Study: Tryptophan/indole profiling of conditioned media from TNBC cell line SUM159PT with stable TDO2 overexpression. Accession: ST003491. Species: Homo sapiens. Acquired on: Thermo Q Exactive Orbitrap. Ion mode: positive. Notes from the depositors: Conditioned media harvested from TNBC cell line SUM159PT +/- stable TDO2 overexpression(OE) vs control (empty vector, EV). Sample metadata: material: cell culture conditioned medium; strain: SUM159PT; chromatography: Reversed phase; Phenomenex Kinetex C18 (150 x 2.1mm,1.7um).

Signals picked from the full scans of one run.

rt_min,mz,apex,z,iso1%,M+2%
1.72,85.084,1.8e5,-,-,-
1.72,379.248,1.7e5,-,-,-
1.72,357.235,1.6e5,-,-,-
1.72,260.185,1.4e5,-,-,-
1.72,119.089,5.1e4,-,-,-
1.73,588.408,5.3e5,1,33,-
1.73,221.066,3.0e5,-,-,-
1.73,193.143,3.0e5,-,-,-
1.73,231.123,2.8e5,-,-,-
1.73,429.234,2.1e5,-,-,-
1.73,342.086,2.0e5,-,-,-
1.73,120.025,1.4e5,-,-,-
1.73,583.453,8.2e4,-,-,-
1.73,210.110,2.9e5,-,-,-
1.73,142.123,2.3e5,-,-,-
1.73,171.138,1.8e5,-,-,-
1.73,255.135,1.3e5,-,-,-
1.73,125.096,9.4e4,-,-,-
1.73,158.118,7.2e4,-,-,-
1.74,340.761,5.8e5,-,-,-
1.74,188.128,3.6e5,-,-,-
1.74,396.801,2.3e5,-,-,-
1.74,491.298,2.1e5,-,-,-
1.74,160.983,1.3e5,-,-,-
1.74,183.102,1.3e5,-,-,-
1.74,153.091,9.0e4,-,-,-
1.74,174.957,8.5e4,-,-,-
1.74,673.234,7.7e4,-,-,-
1.74,239.175,7.6e4,-,-,-
1.74,125.060,6.1e4,-,-,-
1.74,100.050,4.8e4,-,-,-
1.74,162.983,4.0e4,-,-,-
1.74,679.510,6.1e5,1,49,-
1.74,701.493,4.4e5,1,44,-
1.74,212.143,4.4e5,-,-,-
1.74,102.091,4.1e5,-,-,-
1.74,112.519,2.5e5,-,-,-
1.74,331.138,2.4e5,-,-,-
1.74,153.993,1.9e5,-,-,-
1.74,374.171,1.9e5,-,-,-
1.74,149.117,1.8e5,-,-,-
1.74,237.169,1.6e5,-,-,-
1.74,164.067,1.6e5,-,-,-
1.74,94.545,1.4e5,-,-,-
1.74,259.151,1.4e5,-,-,-
1.74,203.091,1.2e5,-,-,-
1.74,73.065,1.1e5,-,-,-
1.74,113.096,9.9e4,-,-,-
1.74,363.237,8.1e4,-,-,-
1.74,212.164,8.0e4,-,-,-
1.74,185.081,7.6e4,-,-,-
1.74,127.075,7.1e4,-,-,-
1.74,211.169,6.6e4,-,-,-
1.74,102.532,5.9e4,-,-,-
1.74,91.006,5.7e4,-,-,-
1.74,140.021,5.4e4,-,-,-
1.74,116.524,4.8e4,-,-,-
1.74,99.055,4.7e4,-,-,-
1.75,213.142,4.4e5,-,-,-
1.75,171.099,2.9e5,-,-,-
1.75,185.165,1.3e5,-,-,-
1.75,245.138,5.7e5,-,-,-
1.75,194.081,5.6e5,-,-,-
1.75,90.507,5.5e5,-,-,-
1.75,362.253,4.7e5,1,18,-
1.75,110.522,3.3e5,-,-,-
1.75,223.045,3.3e5,-,-,-
1.75,218.211,2.7e5,-,-,-
1.75,285.130,2.4e5,-,-,-
1.75,227.127,2.3e5,-,-,-
1.75,95.044,1.8e5,-,-,-
1.75,114.017,1.7e5,-,-,-
1.75,204.123,1.6e5,-,-,-
1.75,261.126,1.4e5,-,-,-
1.75,157.086,1.2e5,-,-,-
1.75,112.518,1.1e5,-,-,-
1.75,104.030,8.8e4,-,-,-
1.75,69.045,8.0e4,-,-,-
1.75,384.235,6.7e4,-,-,-
1.75,290.159,6.5e4,-,-,-
1.75,108.023,5.1e4,-,-,-
1.75,151.075,4.5e4,-,-,-
1.75,344.243,4.3e4,-,-,-
1.75,193.122,3.9e4,-,-,-
1.75,298.201,3.5e4,-,-,-
1.76,123.117,1.3e5,-,-,-
1.76,240.149,1.3e5,-,-,-
1.76,169.122,1.2e5,-,-,-
1.76,255.120,1.1e5,-,-,-
1.76,169.086,9.1e4,-,-,-
1.76,123.080,8.9e4,-,-,-
1.76,187.096,7.7e4,-,-,-
1.76,209.078,7.1e4,-,-,-
1.76,136.076,5.8e4,-,-,-
1.76,184.169,5.2e4,-,-,-
1.76,258.170,4.5e4,-,-,-
1.76,297.132,4.2e4,-,-,-
1.76,151.096,3.4e4,-,-,-
1.76,679.244,3.0e4,-,-,-
1.76,98.060,2.7e4,-,-,-
